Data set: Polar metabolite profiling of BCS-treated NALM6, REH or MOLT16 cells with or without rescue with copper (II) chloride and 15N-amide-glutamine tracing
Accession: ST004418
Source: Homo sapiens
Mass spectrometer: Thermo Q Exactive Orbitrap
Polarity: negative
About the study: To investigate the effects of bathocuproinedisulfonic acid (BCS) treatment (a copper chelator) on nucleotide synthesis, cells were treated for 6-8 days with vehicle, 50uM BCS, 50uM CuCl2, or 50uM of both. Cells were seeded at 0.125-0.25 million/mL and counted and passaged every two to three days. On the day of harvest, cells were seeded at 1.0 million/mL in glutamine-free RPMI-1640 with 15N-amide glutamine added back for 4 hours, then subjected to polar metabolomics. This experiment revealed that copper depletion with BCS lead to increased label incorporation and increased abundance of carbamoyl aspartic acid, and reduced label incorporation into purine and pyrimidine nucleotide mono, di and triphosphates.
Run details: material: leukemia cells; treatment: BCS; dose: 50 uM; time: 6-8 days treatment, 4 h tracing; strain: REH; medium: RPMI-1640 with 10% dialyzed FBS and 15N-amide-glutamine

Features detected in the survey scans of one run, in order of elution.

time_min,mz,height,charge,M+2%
7.31,130.043,2.1e5,-,-
7.31,134.038,2.1e5,-,-
7.31,148.053,1.9e5,-,-
7.31,105.047,1.9e5,-,-
7.31,120.058,1.9e5,-,-
7.31,125.037,1.9e5,-,-
7.31,118.043,1.8e5,-,-
7.31,244.008,1.6e5,-,-
7.33,304.068,1.2e6,1,-
7.33,518.964,8.0e5,1,11
7.33,273.073,6.7e5,-,-
7.33,255.063,4.9e5,-,-
7.33,301.068,2.7e5,-,-
7.33,292.068,2.1e5,-,-
7.33,381.971,1.7e5,-,-
7.33,71.014,1.4e6,-,-
7.33,275.022,1.3e6,1,-
7.33,493.066,9.5e5,1,-
7.33,83.014,8.5e5,-,-
7.33,363.039,7.3e5,-,-
7.33,293.052,7.2e5,-,-
7.33,192.035,6.5e5,-,-
7.33,117.021,6.4e5,-,-
7.33,133.016,5.8e5,-,-
7.33,88.988,5.0e5,-,-
7.33,254.016,5.0e5,-,-
7.33,106.997,4.8e5,-,-
7.33,353.037,4.7e5,1,-
7.33,439.047,3.9e5,-,-
7.33,288.976,3.8e5,-,-
7.33,199.026,3.7e5,-,-
7.33,72.993,3.6e5,-,-
7.33,187.026,3.5e5,-,-
7.33,174.042,3.4e5,-,-
7.33,201.089,3.3e5,-,-
7.33,126.021,3.3e5,-,-
7.33,485.080,3.2e5,1,-
7.33,289.021,3.1e5,-,-
7.33,193.037,3.1e5,-,-
7.33,373.023,3.1e5,-,-
7.33,73.030,3.1e5,-,-
7.33,189.042,2.5e5,-,-
7.33,245.031,2.5e5,-,-
7.33,95.025,2.4e5,-,-
7.33,492.068,2.1e5,-,-
7.33,122.038,2.1e5,-,-
7.33,289.057,2.0e5,-,-
7.33,407.065,1.9e5,-,-
7.36,175.026,1.1e6,-,-
7.36,103.004,9.8e5,-,-
7.36,201.983,3.5e5,-,-
7.36,131.000,3.5e5,-,-
7.36,114.021,2.3e5,-,-
7.36,191.012,2.3e5,-,-
7.36,181.027,2.1e5,-,-
7.36,188.021,2.1e5,-,-
7.36,183.042,1.9e5,-,-
7.38,361.023,1.1e6,-,-
7.38,275.980,3.5e5,-,-
7.38,401.057,2.5e5,-,-
7.38,130.024,1.5e6,-,-
7.38,259.985,1.0e6,-,-
7.38,322.004,9.9e5,1,-
7.38,461.076,9.2e5,-,-
7.38,278.013,9.1e5,1,-
7.38,586.994,8.5e5,-,-
7.38,431.095,7.8e5,1,-
7.38,409.044,7.6e5,-,-
7.38,275.997,7.6e5,-,-
7.38,289.030,6.5e5,-,-
7.38,229.987,6.3e5,-,-
7.38,228.997,5.6e5,-,-
7.38,380.987,5.6e5,1,-
7.38,367.007,5.1e5,1,5
7.38,265.057,5.1e5,-,-
7.38,315.017,5.1e5,-,-
7.38,276.988,4.9e5,-,-
7.38,255.234,4.8e5,-,-
7.38,151.063,4.2e5,-,-
7.38,405.029,3.8e5,-,-
7.38,298.003,3.5e5,-,-
7.38,187.099,3.4e5,-,-
7.38,171.043,3.4e5,-,-
7.38,294.994,3.2e5,-,-
7.38,302.052,3.2e5,-,-
7.38,593.961,3.1e5,1,-
7.38,381.041,3.0e5,-,-
7.38,122.027,2.9e5,-,-
7.38,287.059,2.8e5,-,-
7.38,201.053,2.8e5,-,-
7.38,360.027,2.7e5,-,-
7.38,273.062,2.7e5,-,-
7.38,303.037,2.5e5,-,-
7.38,242.177,2.3e5,-,-
7.38,293.177,2.2e5,-,-
7.38,514.031,2.1e5,-,-
7.38,296.476,1.9e5,2,-
7.38,408.048,1.8e5,-,-
7.38,317.052,1.8e5,-,-
7.38,245.040,1.7e5,-,-
7.41,86.025,4.1e5,-,-
7.41,74.025,3.9e5,-,-
7.41,88.004,3.9e5,-,-
7.41,96.960,2.7e5,-,-
7.43,85.005,1.8e5,-,-
7.46,196.980,1.7e5,-,-
7.48,85.030,2.0e6,-,-
7.48,126.907,5.9e5,-,-
7.48,219.052,2.4e5,-,-
7.48,131.025,2.1e5,-,-
7.48,217.017,1.9e5,-,-
7.50,333.020,1.8e6,1,-
7.50,409.044,5.3e5,-,-
7.50,319.988,3.9e5,-,-
7.50,294.994,3.4e5,-,-
7.50,380.987,3.3e5,-,-
7.50,394.987,2.0e5,-,-
7.51,147.032,2.5e6,-,-
7.51,275.998,8.1e5,-,-
7.51,278.013,6.0e5,-,-
7.51,100.041,1.9e5,-,-
7.51,144.032,1.8e5,-,-
7.53,80.965,1.0e6,-,-
7.53,96.970,1.9e5,-,-
7.56,249.062,2.2e6,-,-
7.56,180.068,2.2e6,-,-
7.56,190.095,2.2e6,-,-
7.56,461.075,1.7e6,1,4
7.56,138.004,1.4e6,-,-
7.56,289.030,1.2e6,1,-
7.56,242.029,7.5e5,1,-
7.56,265.057,7.0e5,1,-
7.56,153.021,6.7e5,-,-
7.56,397.042,6.7e5,-,-
7.56,228.997,6.0e5,-,-
7.56,231.052,5.1e5,-,-
7.56,365.995,4.7e5,-,-
7.56,460.079,4.5e5,-,-
7.56,189.023,4.3e5,-,-
7.56,215.021,3.3e5,-,-
7.56,245.040,3.0e5,-,-
7.56,303.037,2.9e5,-,-
7.56,172.035,2.9e5,-,-
7.56,366.987,2.9e5,-,-
7.56,407.065,2.5e5,-,-
7.56,247.047,2.4e5,-,-
7.56,143.109,2.3e5,-,-
7.56,115.078,2.0e5,-,-
7.56,487.096,1.9e5,-,-
7.56,199.172,1.7e5,-,-
7.56,307.068,1.7e5,-,-
7.56,132.058,1.7e5,-,-
7.56,131.017,1.7e5,-,-
7.56,208.994,1.6e5,-,-
7.56,183.031,1.6e5,-,-
7.57,375.075,1.7e6,-,-
7.57,304.037,1.5e6,-,-
7.57,298.003,6.0e5,-,-
7.57,293.052,5.9e5,1,-
7.57,374.078,4.0e5,-,-
7.57,453.090,3.5e5,1,-
7.57,277.038,3.3e5,-,-
7.57,365.036,2.5e5,-,-
7.57,355.053,1.8e5,-,-
7.58,106.024,8.2e5,-,-
7.58,297.047,2.5e5,-,-
7.60,243.052,4.8e5,-,-
7.60,255.234,4.6e5,1,-
7.60,275.042,4.3e5,-,-
7.60,152.037,4.1e5,-,-
7.60,259.047,3.6e5,-,-
7.60,287.059,3.3e5,-,-
7.60,531.118,3.0e5,-,-
7.60,376.078,2.7e5,1,-
7.60,283.265,2.5e5,1,-
7.60,301.069,2.4e5,1,-
7.60,342.095,2.4e5,-,-
7.60,181.071,1.9e5,-,-
7.60,302.053,1.9e5,-,-
7.63,245.972,1.5e6,-,-
7.63,229.977,8.5e5,-,-
7.63,154.982,4.2e5,-,-
7.63,172.959,3.8e5,-,-
7.63,277.057,3.4e5,-,-
7.63,123.017,2.1e5,-,-
7.63,232.926,2.0e5,-,-
7.63,198.005,1.7e5,-,-
7.63,253.003,1.7e5,-,-
7.65,229.987,1.7e6,-,-
7.65,275.014,1.0e6,-,-
7.65,586.994,9.3e5,1,-
7.65,276.988,8.6e5,1,14
7.65,228.014,6.0e5,-,-
7.65,274.001,5.6e5,1,-
7.65,260.994,5.3e5,1,14
7.65,275.980,5.1e5,-,-
7.65,273.977,4.8e5,-,-
7.65,303.975,4.2e5,-,-
7.65,151.053,4.1e5,-,-
7.65,121.001,3.1e5,-,-
